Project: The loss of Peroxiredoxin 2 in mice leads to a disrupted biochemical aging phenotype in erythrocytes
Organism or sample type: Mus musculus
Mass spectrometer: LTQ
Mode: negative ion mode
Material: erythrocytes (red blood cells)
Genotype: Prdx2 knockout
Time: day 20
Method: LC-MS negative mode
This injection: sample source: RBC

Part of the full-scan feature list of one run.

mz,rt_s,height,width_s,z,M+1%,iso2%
558.9,384,1.6e3,6,-,-,-
641.5,384,1.3e3,3,-,-,-
586.5,384,1.3e3,6,-,-,-
372.7,384,8.0e3,10,-,-,-
300.4,384,6.3e3,8,-,-,-
379.7,384,3.6e3,2,-,-,-
274.1,384,3.4e3,6,-,-,-
343.4,384,2.1e3,2,-,-,-
393.9,384,1.9e3,4,-,-,-
426.7,384,1.9e3,4,-,-,-
759.3,384,1.6e3,3,-,-,-
530.7,384,1.6e3,3,-,-,-
647.7,384,1.4e3,3,-,-,-
512.4,384,1.4e3,5,-,-,-
505.2,384,1.3e3,2,-,-,-
330.1,385,5.0e3,3,-,-,-
302.7,385,3.5e3,4,-,-,-
371.9,385,2.9e3,2,-,-,-
322.8,385,1.8e3,8,-,-,-
443.0,385,1.8e3,3,-,-,-
370.0,385,1.8e3,4,-,-,-
486.8,385,1.5e3,5,-,-,-
407.5,385,2.8e3,3,-,-,-
528.5,385,1.9e3,2,-,-,-
461.7,385,1.8e3,3,-,-,-
481.0,385,1.6e3,4,-,-,-
361.5,385,1.4e3,6,-,-,-
442.2,385,2.6e3,3,-,-,-
540.1,385,1.9e3,5,-,-,-
708.7,385,1.9e3,3,1,61,-
377.0,385,1.8e3,4,-,-,-
292.4,385,1.7e3,2,-,-,-
698.4,385,1.4e3,2,-,-,-
251.2,386,5.1e3,6,-,-,-
356.7,386,4.3e3,6,-,-,-
357.8,386,1.7e3,7,-,-,-
510.7,386,1.7e3,4,-,-,-
576.5,386,1.6e3,4,-,-,-
344.8,386,2.2e3,5,-,-,-
355.7,386,1.9e3,6,-,-,-
